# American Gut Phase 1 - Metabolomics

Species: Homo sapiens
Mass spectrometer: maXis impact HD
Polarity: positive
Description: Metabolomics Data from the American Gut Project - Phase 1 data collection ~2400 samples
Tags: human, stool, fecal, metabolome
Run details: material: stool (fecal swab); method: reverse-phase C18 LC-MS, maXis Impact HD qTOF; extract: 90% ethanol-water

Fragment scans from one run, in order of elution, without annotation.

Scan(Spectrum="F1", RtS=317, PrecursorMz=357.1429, masses=np.array([115.959, 127.012, 243.006, 243.137, 314.181, 317.203, 321.199, 323.233, 332.198, 333.192, 338.223, 341.255, 355.120, 357.147]), heights=np.array([6, 6, 6, 7, 6, 9, 10, 8, 6, 8, 7, 11, 16, 100]))

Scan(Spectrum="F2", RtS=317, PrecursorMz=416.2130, masses=np.array([107.083, 119.084, 120.088, 135.079]), heights=np.array([3, 100, 11, 12]))

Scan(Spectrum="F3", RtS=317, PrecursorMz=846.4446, masses=np.array([119.083, 120.085, 129.050, 135.079, 241.176, 281.138, 358.159, 415.210, 416.215, 417.216, 432.236, 433.242, 437.188, 763.514]), heights=np.array([75, 6, 9, 16, 7, 18, 5, 100, 20, 4, 30, 11, 7, 5]))

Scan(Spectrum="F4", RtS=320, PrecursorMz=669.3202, masses=np.array([177.108, 297.271, 323.250, 343.129, 344.211, 357.146, 358.141, 401.152, 411.190, 481.860, 586.299, 622.063, 665.841, 669.320]), heights=np.array([12, 10, 15, 15, 8, 100, 12, 8, 9, 13, 9, 10, 8, 23]))

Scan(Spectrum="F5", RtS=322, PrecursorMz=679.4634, masses=np.array([297.132, 298.270, 302.107, 323.256, 343.129, 363.255, 369.139, 381.186, 410.260, 551.269, 677.299, 677.379, 677.430, 679.461]), heights=np.array([3, 2, 3, 2, 4, 2, 3, 3, 3, 3, 3, 3, 3, 100]))

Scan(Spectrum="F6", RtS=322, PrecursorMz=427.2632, masses=np.array([142.022, 186.118, 209.091, 211.204, 219.123, 254.243, 285.240, 286.244, 365.208, 380.710, 408.244, 409.250, 425.214, 427.267]), heights=np.array([4, 4, 4, 6, 4, 9, 100, 20, 15, 4, 8, 7, 5, 11]))

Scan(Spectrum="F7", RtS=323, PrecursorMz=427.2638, masses=np.array([115.047, 117.087, 195.098, 216.818, 254.241, 285.240, 286.246, 325.213, 365.216, 408.251, 410.289, 425.248, 425.286, 427.259]), heights=np.array([8, 7, 8, 7, 12, 100, 49, 7, 16, 50, 7, 17, 19, 13]))

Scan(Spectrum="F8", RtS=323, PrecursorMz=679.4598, masses=np.array([89.058, 147.114, 193.117, 299.272, 335.161, 339.251, 369.153, 463.188, 570.501, 654.381, 677.301, 677.316, 677.419, 679.461]), heights=np.array([6, 3, 3, 3, 6, 4, 3, 3, 3, 3, 4, 5, 7, 100]))

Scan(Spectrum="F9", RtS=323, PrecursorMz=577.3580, masses=np.array([89.055, 98.983, 121.101, 171.029, 267.165, 355.091, 444.206, 534.019, 557.454, 568.350, 574.371, 575.187, 575.375, 577.352]), heights=np.array([7, 10, 8, 5, 5, 5, 5, 6, 6, 6, 7, 5, 8, 100]))

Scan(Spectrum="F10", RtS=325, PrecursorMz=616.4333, masses=np.array([185.151, 186.959, 227.923, 229.921, 245.936, 246.920, 269.937, 285.953, 287.946, 289.938, 351.958, 393.967, 475.984, 540.006]), heights=np.array([90, 41, 60, 52, 73, 100, 43, 51, 42, 77, 49, 99, 43, 59]))

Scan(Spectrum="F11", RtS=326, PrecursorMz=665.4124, masses=np.array([127.037, 139.000, 171.138, 232.125, 262.998, 335.163, 336.163, 357.145, 358.154, 550.309, 661.369, 662.406, 663.372, 665.406]), heights=np.array([10, 9, 9, 10, 12, 27, 14, 100, 8, 9, 8, 12, 14, 58]))

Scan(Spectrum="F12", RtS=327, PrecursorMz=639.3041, masses=np.array([119.086, 143.081, 199.147, 269.209, 323.256, 399.211, 459.225, 519.257, 520.255, 579.283, 580.281, 581.293, 637.347, 639.301]), heights=np.array([12, 13, 15, 12, 11, 15, 12, 15, 14, 22, 14, 10, 14, 100]))

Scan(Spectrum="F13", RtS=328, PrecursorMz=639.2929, masses=np.array([95.082, 115.056, 131.085, 159.115, 269.216, 323.258, 337.161, 459.238, 481.288, 519.249, 538.263, 559.307, 579.278, 639.299]), heights=np.array([14, 13, 14, 18, 15, 12, 10, 12, 11, 19, 11, 14, 22, 100]))

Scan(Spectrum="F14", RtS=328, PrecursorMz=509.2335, masses=np.array([89.057, 95.084, 131.071, 162.138, 171.135, 221.136, 245.045, 293.206, 323.263, 329.166, 389.191, 390.192, 456.325, 509.239]), heights=np.array([17, 15, 10, 10, 18, 10, 10, 9, 9, 31, 24, 11, 9, 100]))

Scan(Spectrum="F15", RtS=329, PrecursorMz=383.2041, masses=np.array([98.976, 125.096, 133.085, 189.156, 200.984, 207.029, 207.132, 215.980, 267.117, 281.203, 323.180, 330.989, 381.173, 383.200]), heights=np.array([7, 5, 6, 4, 7, 5, 5, 5, 5, 5, 10, 5, 6, 100]))

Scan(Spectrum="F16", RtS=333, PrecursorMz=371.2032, masses=np.array([89.058, 177.109, 185.018, 207.169, 223.191, 251.197, 253.208, 260.124, 268.264, 274.702, 329.198, 330.198, 355.204, 371.202]), heights=np.array([4, 5, 4, 6, 4, 4, 4, 5, 4, 4, 8, 9, 5, 100]))

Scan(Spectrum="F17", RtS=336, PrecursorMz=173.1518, masses=np.array([75.041, 87.043, 89.058, 95.084, 98.985, 103.075, 121.079, 130.060, 131.065, 153.962, 155.123, 173.151]), heights=np.array([7, 13, 10, 6, 6, 23, 8, 15, 7, 6, 6, 100]))

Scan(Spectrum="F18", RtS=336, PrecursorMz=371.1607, masses=np.array([88.070, 112.048, 117.069, 124.084, 137.138, 171.115, 199.042, 251.189, 282.252, 294.217, 306.987, 309.174, 369.233, 371.160]), heights=np.array([9, 6, 8, 9, 11, 8, 9, 9, 7, 7, 9, 8, 6, 100]))

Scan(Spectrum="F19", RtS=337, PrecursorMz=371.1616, masses=np.array([90.058, 197.152, 230.031, 255.965, 258.948, 260.090, 309.154, 324.325, 328.203, 329.208, 346.208, 347.200, 369.252, 371.162]), heights=np.array([8, 8, 7, 7, 9, 7, 8, 7, 11, 14, 9, 6, 6, 100]))

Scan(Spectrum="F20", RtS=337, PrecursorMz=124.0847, masses=np.array([78.034, 81.068, 113.963, 124.085]), heights=np.array([9, 5, 9, 100]))

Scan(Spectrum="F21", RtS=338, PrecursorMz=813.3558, masses=np.array([133.087, 227.194, 311.193, 391.214, 633.286, 691.335, 693.317, 751.342, 753.333, 755.339, 809.394, 809.499, 811.372, 813.356]), heights=np.array([11, 9, 12, 10, 12, 16, 9, 15, 19, 9, 9, 10, 37, 100]))

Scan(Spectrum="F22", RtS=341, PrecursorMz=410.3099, masses=np.array([199.167, 200.170, 393.284]), heights=np.array([100, 11, 15]))

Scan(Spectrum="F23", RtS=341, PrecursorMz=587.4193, masses=np.array([89.058, 133.084, 199.167, 200.171, 569.388, 570.393, 587.419]), heights=np.array([5, 5, 100, 12, 17, 5, 13]))

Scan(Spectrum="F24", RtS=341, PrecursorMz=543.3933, masses=np.array([89.057, 133.084, 199.167, 200.171, 525.362, 526.365, 543.393]), heights=np.array([4, 4, 100, 11, 15, 4, 7]))

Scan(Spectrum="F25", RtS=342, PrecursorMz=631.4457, masses=np.array([89.058, 133.084, 199.167, 200.170, 613.416, 614.419, 631.447]), heights=np.array([5, 6, 100, 13, 13, 5, 17]))

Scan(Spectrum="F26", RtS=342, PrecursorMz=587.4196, masses=np.array([89.058, 133.084, 199.167, 200.171, 569.390, 570.395, 587.419]), heights=np.array([4, 4, 100, 12, 15, 4, 13]))

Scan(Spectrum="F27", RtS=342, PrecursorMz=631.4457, masses=np.array([89.058, 133.085, 199.167, 200.170, 613.416, 614.418, 631.446]), heights=np.array([5, 6, 100, 13, 12, 4, 16]))

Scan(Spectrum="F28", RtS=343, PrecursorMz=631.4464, masses=np.array([89.058, 133.084, 177.111, 199.167, 200.170, 613.414, 614.414, 631.445]), heights=np.array([6, 5, 4, 100, 11, 11, 5, 17]))

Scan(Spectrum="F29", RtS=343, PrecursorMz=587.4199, masses=np.array([89.058, 133.084, 199.167, 200.171, 569.389, 570.396, 587.418]), heights=np.array([5, 5, 100, 13, 16, 5, 11]))

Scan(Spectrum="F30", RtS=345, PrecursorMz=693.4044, masses=np.array([133.087, 199.168, 217.098, 221.132, 319.132, 349.185, 363.195, 371.159, 521.264, 552.528, 635.397, 690.445, 691.465, 693.403]), heights=np.array([2, 6, 2, 2, 2, 4, 2, 5, 3, 8, 3, 5, 6, 100]))

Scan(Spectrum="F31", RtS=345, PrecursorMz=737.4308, masses=np.array([145.093, 171.139, 227.198, 319.128, 371.162, 407.186, 632.380, 679.429, 694.454, 722.449, 733.465, 734.368, 735.486, 737.430]), heights=np.array([6, 6, 5, 6, 8, 5, 6, 6, 5, 5, 8, 7, 39, 100]))

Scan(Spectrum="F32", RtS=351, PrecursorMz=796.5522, masses=np.array([87.043, 117.068, 119.086, 124.077, 281.248, 439.237, 738.883, 761.442, 775.547, 792.007, 793.499, 793.580, 794.517, 796.545]), heights=np.array([15, 10, 16, 9, 22, 10, 10, 9, 9, 12, 34, 11, 19, 100]))

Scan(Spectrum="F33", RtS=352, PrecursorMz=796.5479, masses=np.array([281.250, 282.276, 414.772, 415.224, 455.293, 525.309, 551.855, 557.333, 714.961, 789.914, 793.477, 794.454, 794.501, 796.554]), heights=np.array([7, 8, 7, 9, 14, 9, 9, 8, 8, 7, 7, 9, 13, 100]))

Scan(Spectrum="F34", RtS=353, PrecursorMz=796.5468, masses=np.array([87.042, 89.058, 171.135, 313.270, 314.270, 433.184, 433.233, 436.281, 437.256, 454.292, 455.296, 476.274, 794.501, 796.549]), heights=np.array([6, 8, 9, 15, 11, 7, 11, 11, 8, 37, 13, 10, 9, 100]))

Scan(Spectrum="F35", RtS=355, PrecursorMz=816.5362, masses=np.array([145.098, 171.137, 172.139, 215.127, 223.152, 337.226, 433.238, 459.269, 476.275, 477.284, 637.353, 757.419, 814.496, 816.529]), heights=np.array([14, 100, 19, 61, 14, 18, 30, 14, 78, 22, 14, 18, 14, 77]))

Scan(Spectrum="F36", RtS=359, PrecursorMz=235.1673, masses=np.array([179.106, 193.937, 219.141, 235.168]), heights=np.array([23, 3, 4, 100]))

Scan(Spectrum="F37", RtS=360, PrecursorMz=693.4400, masses=np.array([133.098, 214.188, 397.234, 515.293, 552.533, 615.338, 633.322, 635.338, 637.332, 689.443, 689.493, 690.445, 691.459, 693.440]), heights=np.array([5, 4, 4, 4, 7, 4, 3, 4, 6, 10, 4, 18, 17, 100]))

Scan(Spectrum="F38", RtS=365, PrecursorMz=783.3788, masses=np.array([481.297, 603.322, 604.320, 663.343, 720.364, 722.380, 723.362, 734.959, 779.373, 779.520, 780.445, 781.396, 781.465, 783.378]), heights=np.array([18, 10, 13, 18, 12, 13, 30, 11, 16, 17, 12, 94, 20, 100]))

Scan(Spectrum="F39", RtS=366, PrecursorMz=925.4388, masses=np.array([199.164, 213.173, 251.174, 309.179, 385.173, 565.309, 685.359, 805.408, 825.559, 865.409, 867.424, 922.011, 923.440, 925.447]), heights=np.array([11, 10, 10, 12, 12, 10, 18, 12, 26, 27, 17, 19, 16, 100]))

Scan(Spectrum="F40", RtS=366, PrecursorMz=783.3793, masses=np.array([87.041, 421.270, 541.306, 543.290, 642.357, 661.353, 721.385, 722.376, 723.347, 724.358, 781.397, 781.507, 781.806, 783.380]), heights=np.array([11, 13, 9, 10, 9, 10, 25, 9, 11, 13, 100, 11, 9, 99]))

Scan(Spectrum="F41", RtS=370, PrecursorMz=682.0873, masses=np.array([87.042, 89.058, 124.080, 133.084, 147.080, 155.099, 297.236, 407.204, 451.227, 678.422, 679.425, 680.094, 680.450, 682.089]), heights=np.array([41, 76, 28, 62, 29, 32, 33, 56, 41, 31, 68, 30, 49, 100]))

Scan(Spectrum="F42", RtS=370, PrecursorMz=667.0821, masses=np.array([85.100, 89.057, 133.084, 168.105, 177.112, 209.120, 289.191, 311.200, 342.198, 407.202, 451.227, 660.095, 664.440, 665.416]), heights=np.array([34, 59, 100, 16, 28, 19, 21, 17, 16, 17, 16, 15, 21, 38]))

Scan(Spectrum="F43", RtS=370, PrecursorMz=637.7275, masses=np.array([89.058, 133.083, 144.074, 155.096, 166.091, 177.108, 227.200, 247.207, 291.229, 297.240, 451.235, 632.382, 635.391, 636.076]), heights=np.array([78, 100, 35, 37, 32, 65, 29, 38, 34, 29, 35, 28, 63, 65]))

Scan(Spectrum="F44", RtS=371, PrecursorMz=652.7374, masses=np.array([87.043, 89.057, 102.066, 121.062, 127.146, 133.083, 177.111, 227.200, 247.203, 333.213, 646.734, 650.742, 651.084, 652.734]), heights=np.array([23, 74, 20, 21, 20, 91, 54, 27, 26, 19, 25, 48, 64, 100]))

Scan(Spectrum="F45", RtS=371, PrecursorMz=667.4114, masses=np.array([89.058, 124.078, 133.084, 144.075, 177.111, 221.138, 247.200, 291.232, 407.208, 495.261, 660.077, 665.426, 665.756, 667.409]), heights=np.array([58, 29, 85, 35, 62, 24, 34, 29, 23, 31, 23, 32, 68, 100]))

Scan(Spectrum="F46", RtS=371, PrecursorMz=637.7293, masses=np.array([85.098, 89.058, 133.084, 144.077, 155.095, 166.089, 177.110, 221.139, 247.205, 291.232, 451.227, 632.044, 636.070, 637.730]), heights=np.array([20, 75, 100, 23, 18, 27, 65, 25, 22, 27, 26, 20, 39, 47]))

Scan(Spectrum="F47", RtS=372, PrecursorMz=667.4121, masses=np.array([87.044, 89.058, 133.083, 144.078, 177.110, 188.101, 221.136, 227.196, 247.206, 291.232, 495.254, 665.420, 665.757, 667.410]), heights=np.array([26, 43, 63, 24, 73, 25, 37, 29, 37, 28, 26, 80, 63, 100]))

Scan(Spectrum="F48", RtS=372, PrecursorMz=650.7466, masses=np.array([85.101, 89.058, 121.063, 133.084, 144.074, 155.098, 177.110, 221.137, 227.200, 247.205, 291.230, 407.203, 645.414, 650.743]), heights=np.array([16, 54, 19, 100, 17, 15, 40, 24, 23, 23, 26, 16, 22, 29]))

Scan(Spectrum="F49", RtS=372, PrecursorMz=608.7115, masses=np.array([85.100, 89.058, 127.146, 133.084, 166.088, 177.110, 188.100, 221.137, 227.198, 247.204, 291.230, 606.721, 607.056, 608.707]), heights=np.array([25, 78, 25, 100, 21, 48, 29, 31, 21, 31, 30, 31, 25, 89]))

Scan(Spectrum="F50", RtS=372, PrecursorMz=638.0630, masses=np.array([85.099, 89.058, 121.062, 133.085, 165.089, 177.110, 188.101, 221.137, 227.198, 407.205, 635.404, 636.077, 636.404, 638.057]), heights=np.array([30, 77, 21, 99, 21, 41, 21, 36, 20, 20, 30, 49, 51, 100]))

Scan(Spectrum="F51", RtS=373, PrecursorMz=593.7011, masses=np.array([85.099, 89.058, 121.063, 133.084, 144.075, 177.111, 188.102, 221.137, 227.197, 247.204, 291.232, 451.231, 588.356, 593.695]), heights=np.array([28, 81, 31, 100, 18, 57, 21, 30, 22, 22, 23, 22, 24, 67]))

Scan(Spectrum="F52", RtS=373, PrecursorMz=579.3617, masses=np.array([85.100, 87.043, 89.058, 121.063, 133.083, 165.089, 177.110, 199.122, 210.113, 221.136, 227.199, 247.203, 451.227, 579.354]), heights=np.array([28, 19, 80, 25, 100, 23, 50, 20, 21, 28, 44, 21, 26, 40]))

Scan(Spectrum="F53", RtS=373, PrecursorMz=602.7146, masses=np.array([85.098, 89.058, 102.067, 121.063, 127.146, 133.084, 155.098, 177.110, 221.137, 227.198, 243.149, 247.204, 265.164, 291.229]), heights=np.array([20, 100, 17, 37, 18, 89, 29, 64, 28, 23, 16, 28, 18, 26]))

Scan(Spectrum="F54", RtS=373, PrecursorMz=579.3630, masses=np.array([85.100, 87.042, 89.058, 127.145, 133.084, 166.089, 177.109, 188.100, 221.136, 227.198, 291.227, 572.030, 577.705, 579.355]), heights=np.array([35, 25, 74, 26, 100, 41, 80, 36, 32, 43, 26, 26, 29, 49]))

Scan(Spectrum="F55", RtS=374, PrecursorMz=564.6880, masses=np.array([85.099, 89.058, 124.079, 127.146, 133.084, 144.075, 166.089, 177.110, 188.101, 221.135, 227.200, 247.205, 291.231, 451.223]), heights=np.array([30, 98, 20, 19, 100, 19, 20, 54, 25, 20, 41, 18, 25, 23]))

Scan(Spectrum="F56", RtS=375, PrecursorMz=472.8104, masses=np.array([89.058, 133.083, 177.111, 183.172, 227.199, 228.201]), heights=np.array([8, 10, 6, 5, 100, 12]))

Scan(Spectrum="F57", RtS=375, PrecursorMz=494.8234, masses=np.array([89.058, 133.084, 177.109, 183.172, 227.198, 228.203, 353.301, 486.312, 486.817, 494.820]), heights=np.array([15, 15, 6, 3, 100, 17, 3, 3, 3, 4]))

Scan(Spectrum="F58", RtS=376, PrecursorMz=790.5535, masses=np.array([89.058, 133.084, 177.111, 227.199, 228.202, 773.527, 790.554]), heights=np.array([7, 8, 4, 100, 15, 5, 59]))

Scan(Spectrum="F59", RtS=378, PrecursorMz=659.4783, masses=np.array([89.058, 133.084, 227.199, 228.202, 641.448, 642.450, 659.478]), heights=np.array([5, 6, 100, 16, 11, 4, 18]))

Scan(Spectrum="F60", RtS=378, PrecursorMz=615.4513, masses=np.array([89.058, 133.084, 227.199, 228.202, 597.421, 598.423, 615.451]), heights=np.array([4, 4, 100, 14, 13, 4, 13]))

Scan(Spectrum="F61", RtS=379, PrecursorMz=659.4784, masses=np.array([89.058, 133.084, 227.199, 228.202, 641.448, 642.450, 659.478]), heights=np.array([5, 5, 100, 14, 10, 3, 16]))

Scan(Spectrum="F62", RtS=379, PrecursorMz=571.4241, masses=np.array([89.058, 133.084, 227.199, 228.202, 553.395, 554.398, 571.425]), heights=np.array([4, 4, 100, 15, 15, 5, 10]))

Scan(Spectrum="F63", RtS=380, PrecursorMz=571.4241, masses=np.array([89.058, 133.084, 227.199, 228.202, 553.394, 554.397, 571.425]), heights=np.array([4, 4, 100, 16, 19, 7, 13]))

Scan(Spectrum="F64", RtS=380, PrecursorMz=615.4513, masses=np.array([89.058, 133.084, 227.199, 228.202, 597.421, 598.423, 615.451]), heights=np.array([4, 6, 100, 16, 13, 5, 13]))

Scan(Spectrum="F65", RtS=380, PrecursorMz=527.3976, masses=np.array([227.199, 228.202, 509.368, 510.371, 527.397]), heights=np.array([100, 15, 16, 5, 5]))

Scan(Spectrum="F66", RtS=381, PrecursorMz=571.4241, masses=np.array([89.058, 133.084, 227.199, 228.202, 553.395, 554.397, 571.424]), heights=np.array([4, 4, 100, 14, 16, 5, 10]))

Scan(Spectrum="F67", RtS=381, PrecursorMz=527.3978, masses=np.array([133.084, 227.199, 228.202, 509.369, 510.371, 527.397]), heights=np.array([3, 100, 15, 17, 5, 5]))

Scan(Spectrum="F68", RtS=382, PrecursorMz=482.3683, masses=np.array([227.199, 228.203, 465.342, 466.344, 482.368]), heights=np.array([100, 16, 15, 4, 9]))

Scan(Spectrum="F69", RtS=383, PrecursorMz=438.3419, masses=np.array([227.199, 228.202, 421.315, 438.345]), heights=np.array([100, 14, 13, 4]))

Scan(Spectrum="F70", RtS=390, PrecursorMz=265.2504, masses=np.array([81.067, 83.073, 84.087, 93.071, 95.085, 97.099, 111.078, 121.103, 135.121, 177.156, 179.174, 181.156, 247.246, 265.251]), heights=np.array([10, 9, 12, 8, 30, 19, 9, 13, 9, 9, 12, 7, 27, 100]))

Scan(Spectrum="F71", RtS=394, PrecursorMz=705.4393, masses=np.array([87.042, 119.086, 184.074, 227.194, 469.281, 504.307, 563.375, 643.365, 702.408, 702.503, 703.434, 703.461, 703.496, 705.439]), heights=np.array([8, 3, 13, 8, 3, 3, 3, 5, 8, 6, 6, 6, 4, 100]))

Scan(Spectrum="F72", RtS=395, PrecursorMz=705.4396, masses=np.array([87.042, 133.082, 171.136, 178.112, 184.070, 227.199, 343.217, 343.266, 344.268, 701.932, 702.488, 703.428, 703.579, 705.440]), heights=np.array([11, 6, 7, 10, 13, 21, 6, 10, 6, 7, 21, 20, 9, 100]))

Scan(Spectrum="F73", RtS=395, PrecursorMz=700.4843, masses=np.array([89.058, 133.084, 143.104, 171.134, 201.162, 227.202, 241.214, 283.240, 523.321, 637.361, 697.384, 697.940, 698.411, 700.490]), heights=np.array([18, 33, 35, 59, 23, 28, 67, 19, 29, 33, 100, 21, 48, 92]))

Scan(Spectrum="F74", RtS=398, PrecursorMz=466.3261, masses=np.array([107.083, 109.101, 135.114, 149.126, 205.194, 227.208, 294.314, 312.321, 321.200, 347.213, 407.237, 424.282, 463.299, 466.324]), heights=np.array([17, 21, 15, 17, 47, 18, 99, 29, 15, 28, 16, 15, 22, 100]))

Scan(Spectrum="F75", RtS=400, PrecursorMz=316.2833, masses=np.array([81.067, 97.099, 111.117, 123.116, 141.126, 142.130, 245.225, 253.249, 263.236, 281.248, 282.247, 299.255, 300.258]), heights=np.array([6, 7, 4, 4, 17, 4, 5, 8, 12, 17, 5, 100, 17]))

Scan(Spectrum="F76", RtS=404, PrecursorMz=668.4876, masses=np.array([227.200, 255.231, 307.264, 325.273, 326.273, 427.279, 487.305, 545.344, 547.323, 607.339, 608.346, 633.461, 665.391, 666.390]), heights=np.array([23, 23, 86, 100, 24, 26, 27, 23, 50, 72, 28, 26, 77, 64]))

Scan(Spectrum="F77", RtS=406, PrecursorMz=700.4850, masses=np.array([87.042, 89.058, 133.085, 177.113, 184.070, 227.200, 228.204, 255.225, 522.364, 697.381, 697.433, 697.916, 698.387, 700.489]), heights=np.array([15, 4, 7, 5, 5, 100, 10, 4, 4, 16, 9, 5, 10, 74]))

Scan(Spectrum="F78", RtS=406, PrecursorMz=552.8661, masses=np.array([89.060, 133.085, 227.199, 228.203, 255.230, 256.235, 509.360, 544.350, 550.331, 551.259, 551.321, 552.866]), heights=np.array([7, 8, 100, 12, 54, 11, 3, 4, 5, 8, 7, 17]))

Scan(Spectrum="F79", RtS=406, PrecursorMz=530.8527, masses=np.array([89.059, 133.084, 177.110, 232.123, 255.230, 256.233, 519.865, 522.336, 522.843, 529.298, 529.329, 530.856]), heights=np.array([11, 13, 6, 4, 100, 16, 5, 9, 6, 12, 7, 10]))

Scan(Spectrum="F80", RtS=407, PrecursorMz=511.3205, masses=np.array([85.100, 89.059, 117.088, 133.083, 177.110, 188.104, 227.198, 228.200, 255.230, 256.234, 257.234, 511.317]), heights=np.array([3, 11, 3, 9, 8, 6, 22, 4, 89, 16, 3, 100]))

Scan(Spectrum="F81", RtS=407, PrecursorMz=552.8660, masses=np.array([89.057, 117.054, 177.116, 227.199, 228.203, 255.230, 256.237, 509.365, 544.356, 549.839, 550.883, 551.265, 551.341, 552.872]), heights=np.array([6, 5, 6, 100, 21, 67, 10, 5, 6, 4, 4, 17, 6, 7]))

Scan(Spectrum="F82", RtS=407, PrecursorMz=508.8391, masses=np.array([89.058, 95.083, 133.084, 177.109, 188.100, 211.207, 227.200, 228.203, 255.230, 256.234, 465.342, 500.320, 500.826, 507.294]), heights=np.array([10, 3, 9, 5, 4, 4, 29, 7, 100, 14, 4, 9, 5, 9]))

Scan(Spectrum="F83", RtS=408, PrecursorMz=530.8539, masses=np.array([87.043, 89.057, 133.083, 232.127, 255.231, 256.235, 293.700, 315.212, 337.229, 522.343, 522.844, 528.876, 529.323, 530.853]), heights=np.array([5, 13, 12, 6, 100, 18, 4, 4, 5, 11, 6, 5, 17, 9]))

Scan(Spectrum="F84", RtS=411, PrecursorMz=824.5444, masses=np.array([255.229, 256.234, 595.330, 820.592, 821.596, 824.544]), heights=np.array([3, 3, 2, 2, 1, 100]))

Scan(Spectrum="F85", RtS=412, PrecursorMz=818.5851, masses=np.array([89.058, 133.084, 177.110, 255.230, 256.234, 801.561, 818.585]), heights=np.array([5, 8, 3, 100, 17, 6, 78]))

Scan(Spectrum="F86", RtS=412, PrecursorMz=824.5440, masses=np.array([255.230, 256.233, 595.328, 820.590, 824.544]), heights=np.array([4, 2, 2, 2, 100]))

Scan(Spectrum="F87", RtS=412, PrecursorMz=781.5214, masses=np.array([779.514, 781.521]), heights=np.array([100, 11]))

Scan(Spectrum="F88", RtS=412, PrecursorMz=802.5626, masses=np.array([89.058, 133.084, 177.110, 255.230, 256.233, 802.564]), heights=np.array([5, 9, 4, 100, 19, 8]))

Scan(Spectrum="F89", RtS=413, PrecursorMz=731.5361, masses=np.array([89.058, 133.084, 255.230, 256.233, 713.505, 714.509, 731.536]), heights=np.array([5, 7, 100, 17, 12, 4, 33]))

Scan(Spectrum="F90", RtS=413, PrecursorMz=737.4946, masses=np.array([735.488, 737.495]), heights=np.array([100, 10]))

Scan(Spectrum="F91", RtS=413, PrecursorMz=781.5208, masses=np.array([779.514, 781.521]), heights=np.array([100, 10]))
